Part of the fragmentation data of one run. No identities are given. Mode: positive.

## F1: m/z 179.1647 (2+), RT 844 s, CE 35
MINOR (below 5%): m/z 340.367	268.474	241.311	72.159	55.108
MODERATE (5-30%): m/z 286.332	269.249	149.667
MAJOR (above 30% of base peak): m/z 170.741

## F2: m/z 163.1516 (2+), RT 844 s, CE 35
MODERATE (5-30%): m/z 267.203	253.218	225.208	182.269	60.214
MAJOR (above 30% of base peak): m/z 266.223	252.234	224.207	59.186	58.133

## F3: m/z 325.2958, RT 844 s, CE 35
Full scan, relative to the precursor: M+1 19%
MINOR (below 5%): m/z 194.250
MODERATE (5-30%): m/z 238.296	211.242
MAJOR (above 30% of base peak): m/z 267.276	266.220	210.222

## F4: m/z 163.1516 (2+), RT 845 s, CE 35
MODERATE (5-30%): m/z 267.216	253.287	225.290	182.189	60.176
MAJOR (above 30% of base peak): m/z 266.217	252.212	224.220	59.149	58.200

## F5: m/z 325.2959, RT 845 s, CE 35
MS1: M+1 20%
MINOR (below 5%): m/z 194.202	182.228
MODERATE (5-30%): m/z 238.283
MAJOR (above 30% of base peak): m/z 266.203	210.219

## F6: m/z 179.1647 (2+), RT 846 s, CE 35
MINOR (below 5%): m/z 340.450	241.345	173.118	72.169	55.160
MODERATE (5-30%): m/z 286.275	269.139	149.757
MAJOR (above 30% of base peak): m/z 170.677

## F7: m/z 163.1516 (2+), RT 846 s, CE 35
MODERATE (5-30%): m/z 267.228	266.202	253.331	225.309	182.238	60.193
MAJOR (above 30% of base peak): m/z 252.194	224.174	59.158	58.145

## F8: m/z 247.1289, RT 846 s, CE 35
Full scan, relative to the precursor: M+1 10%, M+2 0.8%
MINOR (below 5%): m/z 201.120	148.109	130.133
MODERATE (5-30%): m/z 229.056	184.234
MAJOR (above 30% of base peak): m/z 230.174	118.153

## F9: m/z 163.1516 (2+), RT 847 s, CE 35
MODERATE (5-30%): m/z 267.170	266.172	253.255	182.122	107.163	60.274
MAJOR (above 30% of base peak): m/z 252.184	224.228	59.201	58.179

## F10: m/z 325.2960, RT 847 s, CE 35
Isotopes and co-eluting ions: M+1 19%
MINOR (below 5%): m/z 194.299	182.280
MODERATE (5-30%): m/z 238.347
MAJOR (above 30% of base peak): m/z 266.207	210.209

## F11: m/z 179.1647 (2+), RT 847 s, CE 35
MINOR (below 5%): m/z 340.270	241.256	72.242	55.178
MODERATE (5-30%): m/z 286.233	269.108	149.701
MAJOR (above 30% of base peak): m/z 170.693

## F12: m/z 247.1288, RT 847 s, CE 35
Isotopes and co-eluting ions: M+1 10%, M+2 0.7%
MINOR (below 5%): m/z 148.170	130.040
MODERATE (5-30%): m/z 229.091	184.143
MAJOR (above 30% of base peak): m/z 230.159	118.145

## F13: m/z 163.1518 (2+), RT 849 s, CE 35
MODERATE (5-30%): m/z 267.239	253.221	225.193	182.148	60.190
MAJOR (above 30% of base peak): m/z 266.218	252.206	224.192	59.155	58.184

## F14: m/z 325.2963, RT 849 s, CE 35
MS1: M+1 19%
MINOR (below 5%): m/z 194.263	182.240
MODERATE (5-30%): m/z 238.327
MAJOR (above 30% of base peak): m/z 266.230	210.169

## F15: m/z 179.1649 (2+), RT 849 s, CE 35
MINOR (below 5%): m/z 340.391	241.350	72.162	55.146
MODERATE (5-30%): m/z 286.260	269.102	149.758
MAJOR (above 30% of base peak): m/z 170.732

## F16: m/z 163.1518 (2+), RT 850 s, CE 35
MODERATE (5-30%): m/z 267.190	253.226	225.304	182.232	60.183
MAJOR (above 30% of base peak): m/z 266.161	252.206	224.196	59.181	58.181

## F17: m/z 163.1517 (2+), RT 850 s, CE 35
MODERATE (5-30%): m/z 267.192	253.332	225.211	182.340	60.313
MAJOR (above 30% of base peak): m/z 266.261	252.264	224.196	59.215	58.239

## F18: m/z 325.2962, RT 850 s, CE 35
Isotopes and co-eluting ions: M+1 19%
MINOR (below 5%): m/z 194.306	182.211
MODERATE (5-30%): m/z 238.314
MAJOR (above 30% of base peak): m/z 266.212	210.180

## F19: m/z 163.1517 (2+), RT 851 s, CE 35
MODERATE (5-30%): m/z 267.166	253.282	225.271	182.285	60.208
MAJOR (above 30% of base peak): m/z 266.237	252.201	224.219	59.235	58.168

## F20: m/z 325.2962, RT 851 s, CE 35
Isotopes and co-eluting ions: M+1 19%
MINOR (below 5%): m/z 194.239
MAJOR (above 30% of base peak): m/z 267.236	266.161	210.211

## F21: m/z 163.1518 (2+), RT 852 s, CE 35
MODERATE (5-30%): m/z 267.196	253.247	225.262	182.252	60.195
MAJOR (above 30% of base peak): m/z 266.207	252.204	224.256	59.178	58.151

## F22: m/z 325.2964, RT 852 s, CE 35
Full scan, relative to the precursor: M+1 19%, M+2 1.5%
MINOR (below 5%): m/z 182.225
MODERATE (5-30%): m/z 238.260
MAJOR (above 30% of base peak): m/z 266.181	210.224

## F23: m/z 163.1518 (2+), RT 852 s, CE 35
MODERATE (5-30%): m/z 267.161	253.247	225.250	133.707	60.170
MAJOR (above 30% of base peak): m/z 266.207	252.220	224.215	59.194	58.191

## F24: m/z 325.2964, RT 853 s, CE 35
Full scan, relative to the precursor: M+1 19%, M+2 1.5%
MINOR (below 5%): m/z 194.222	182.202
MODERATE (5-30%): m/z 239.303	211.160
MAJOR (above 30% of base peak): m/z 267.243	266.202	210.220

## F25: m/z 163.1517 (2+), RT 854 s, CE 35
MODERATE (5-30%): m/z 267.149	266.244	253.259	225.258	182.231	60.163
MAJOR (above 30% of base peak): m/z 252.175	224.201	59.190	58.182

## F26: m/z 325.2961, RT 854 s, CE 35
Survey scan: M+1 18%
MINOR (below 5%): m/z 194.231	182.223
MODERATE (5-30%): m/z 238.249
MAJOR (above 30% of base peak): m/z 266.226	210.217

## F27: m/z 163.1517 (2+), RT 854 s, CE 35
MODERATE (5-30%): m/z 267.241	253.200	225.275	182.284	60.211
MAJOR (above 30% of base peak): m/z 266.337	252.240	224.155	59.191	58.170

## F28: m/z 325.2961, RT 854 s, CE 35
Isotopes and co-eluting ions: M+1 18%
MINOR (below 5%): m/z 182.232
MODERATE (5-30%): m/z 238.284	211.228
MAJOR (above 30% of base peak): m/z 267.214	266.234	210.218

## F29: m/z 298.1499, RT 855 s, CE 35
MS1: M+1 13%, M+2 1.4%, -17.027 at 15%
MINOR (below 5%): m/z 267.924	262.707	152.153
MODERATE (5-30%): m/z 279.030	101.090
MAJOR (above 30% of base peak): m/z 119.043

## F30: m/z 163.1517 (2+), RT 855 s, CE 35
MODERATE (5-30%): m/z 267.153	253.330	225.195	182.278	60.223
MAJOR (above 30% of base peak): m/z 266.255	252.193	224.179	59.188	58.197

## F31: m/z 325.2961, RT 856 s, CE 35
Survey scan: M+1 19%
MINOR (below 5%): m/z 194.272
MODERATE (5-30%): m/z 238.280
MAJOR (above 30% of base peak): m/z 266.227	210.214

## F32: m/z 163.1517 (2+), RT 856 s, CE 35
MODERATE (5-30%): m/z 267.190	253.208	225.194	182.285	60.239
MAJOR (above 30% of base peak): m/z 266.282	252.232	224.205	59.178	58.164

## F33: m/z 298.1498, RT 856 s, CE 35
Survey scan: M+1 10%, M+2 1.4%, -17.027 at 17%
MINOR (below 5%): m/z 281.989	268.002	152.141
MODERATE (5-30%): m/z 279.179
MAJOR (above 30% of base peak): m/z 119.037

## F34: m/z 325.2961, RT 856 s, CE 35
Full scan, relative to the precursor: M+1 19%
MINOR (below 5%): m/z 194.234	182.190
MODERATE (5-30%): m/z 239.281	238.301	211.205
MAJOR (above 30% of base peak): m/z 267.249	266.239	210.234

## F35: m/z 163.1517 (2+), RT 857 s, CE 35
MODERATE (5-30%): m/z 267.203	253.212	182.166	107.151	60.270
MAJOR (above 30% of base peak): m/z 266.207	252.211	224.224	59.161	58.226

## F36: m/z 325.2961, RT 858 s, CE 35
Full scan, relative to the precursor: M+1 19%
MINOR (below 5%): m/z 182.186
MODERATE (5-30%): m/z 238.249
MAJOR (above 30% of base peak): m/z 266.207	210.213

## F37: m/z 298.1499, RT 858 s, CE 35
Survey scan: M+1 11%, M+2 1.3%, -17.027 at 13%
MINOR (below 5%): m/z 282.043	278.300	267.960	250.260	152.157
MODERATE (5-30%): m/z 101.073
MAJOR (above 30% of base peak): m/z 119.017

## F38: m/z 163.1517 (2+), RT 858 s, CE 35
MODERATE (5-30%): m/z 267.119	253.201	225.338	182.206	60.188
MAJOR (above 30% of base peak): m/z 266.236	252.189	224.187	59.203	58.182

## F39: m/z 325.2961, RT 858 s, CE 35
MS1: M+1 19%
MINOR (below 5%): m/z 182.189
MODERATE (5-30%): m/z 239.301	238.245	211.213
MAJOR (above 30% of base peak): m/z 267.244	266.220	210.266

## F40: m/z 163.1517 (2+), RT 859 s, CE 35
MODERATE (5-30%): m/z 267.186	253.277	225.259	107.051	60.197
MAJOR (above 30% of base peak): m/z 266.252	252.227	224.201	59.169	58.140

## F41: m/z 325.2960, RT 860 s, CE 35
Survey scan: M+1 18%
MINOR (below 5%): m/z 194.262	182.258
MODERATE (5-30%): m/z 238.265
MAJOR (above 30% of base peak): m/z 266.179	210.210

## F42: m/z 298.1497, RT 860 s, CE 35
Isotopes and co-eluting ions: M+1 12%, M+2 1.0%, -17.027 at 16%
MINOR (below 5%): m/z 282.187	277.765	268.066	228.189	200.191
MODERATE (5-30%): m/z 279.057	250.265
MAJOR (above 30% of base peak): m/z 119.041

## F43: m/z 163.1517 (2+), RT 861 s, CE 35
MODERATE (5-30%): m/z 267.214	253.279	225.270	107.070	60.194
MAJOR (above 30% of base peak): m/z 266.186	252.213	224.246	59.162	58.152

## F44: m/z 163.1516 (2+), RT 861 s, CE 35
MODERATE (5-30%): m/z 267.122	266.217	253.345	89.184	60.187
MAJOR (above 30% of base peak): m/z 252.195	224.199	107.175	59.165	58.180

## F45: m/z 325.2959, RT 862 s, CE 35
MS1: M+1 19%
MINOR (below 5%): m/z 194.199
MODERATE (5-30%): m/z 238.292
MAJOR (above 30% of base peak): m/z 266.207	210.220

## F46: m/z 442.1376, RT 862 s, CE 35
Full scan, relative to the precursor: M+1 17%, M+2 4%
MINOR (below 5%): m/z 389.124	356.003	284.172	235.996
MODERATE (5-30%): m/z 405.982	388.121	177.021
MAJOR (above 30% of base peak): m/z 424.136	194.054

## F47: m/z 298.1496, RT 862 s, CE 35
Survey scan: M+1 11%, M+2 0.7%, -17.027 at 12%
MINOR (below 5%): m/z 282.110	268.049	252.077	135.151
MODERATE (5-30%): m/z 280.220	200.182	152.066
MAJOR (above 30% of base peak): m/z 280.880	250.192	119.161

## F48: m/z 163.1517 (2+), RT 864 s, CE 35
MODERATE (5-30%): m/z 267.213	253.313	89.127	60.206
MAJOR (above 30% of base peak): m/z 266.251	252.227	224.183	107.044	59.200	58.165

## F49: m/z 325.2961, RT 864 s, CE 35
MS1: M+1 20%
MINOR (below 5%): m/z 194.215
MODERATE (5-30%): m/z 238.252
MAJOR (above 30% of base peak): m/z 266.194	210.207

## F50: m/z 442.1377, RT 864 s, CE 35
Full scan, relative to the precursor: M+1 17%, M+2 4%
MINOR (below 5%): m/z 389.085	356.046	284.161	236.121
MODERATE (5-30%): m/z 406.032	388.130
MAJOR (above 30% of base peak): m/z 424.063	194.093	177.059

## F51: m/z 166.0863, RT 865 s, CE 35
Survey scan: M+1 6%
MINOR (below 5%): m/z 149.003	148.218
MAJOR (above 30% of base peak): m/z 120.066

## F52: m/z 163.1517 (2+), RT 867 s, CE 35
MODERATE (5-30%): m/z 267.229	135.181	89.246	60.216
MAJOR (above 30% of base peak): m/z 266.235	252.231	224.219	107.064	59.189	58.167

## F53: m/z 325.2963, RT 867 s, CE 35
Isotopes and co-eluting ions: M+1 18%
MINOR (below 5%): m/z 307.121	182.234
MODERATE (5-30%): m/z 238.254
MAJOR (above 30% of base peak): m/z 266.218	210.237

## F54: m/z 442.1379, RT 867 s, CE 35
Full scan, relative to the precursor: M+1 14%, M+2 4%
MINOR (below 5%): m/z 434.920	433.386	356.082	284.077	236.061
MODERATE (5-30%): m/z 424.086	406.039	388.209	177.050
MAJOR (above 30% of base peak): m/z 194.080

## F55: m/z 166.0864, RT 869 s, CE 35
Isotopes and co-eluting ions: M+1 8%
MINOR (below 5%): m/z 149.156
MAJOR (above 30% of base peak): m/z 120.105

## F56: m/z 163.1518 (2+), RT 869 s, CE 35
MODERATE (5-30%): m/z 145.110	135.114	60.180
MAJOR (above 30% of base peak): m/z 266.250	252.191	224.183	107.142	89.174	59.172	58.170

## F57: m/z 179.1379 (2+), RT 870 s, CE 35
MINOR (below 5%): m/z 222.271	138.040	59.240
MODERATE (5-30%): m/z 298.249	270.246	170.773	161.083
MAJOR (above 30% of base peak): m/z 286.222	155.228	72.167

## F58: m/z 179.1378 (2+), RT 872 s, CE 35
MINOR (below 5%): m/z 151.204	138.104	59.209
MODERATE (5-30%): m/z 298.292	270.262	170.663	161.182
MAJOR (above 30% of base peak): m/z 286.225	155.183	72.172

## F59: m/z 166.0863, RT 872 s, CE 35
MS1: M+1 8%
MINOR (below 5%): m/z 149.209	148.570
MAJOR (above 30% of base peak): m/z 120.114

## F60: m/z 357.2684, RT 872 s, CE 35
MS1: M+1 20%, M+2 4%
MINOR (below 5%): m/z 340.763	339.045	269.068	241.212
MODERATE (5-30%): m/z 270.270
MAJOR (above 30% of base peak): m/z 298.165	228.200

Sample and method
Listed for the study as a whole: Physcomitrium patens, blank sample
Mass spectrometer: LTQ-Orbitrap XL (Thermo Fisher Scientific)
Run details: tissue: gametophore; strain: Gransden; treatment: control; organism: Physcomitrium patens
Project: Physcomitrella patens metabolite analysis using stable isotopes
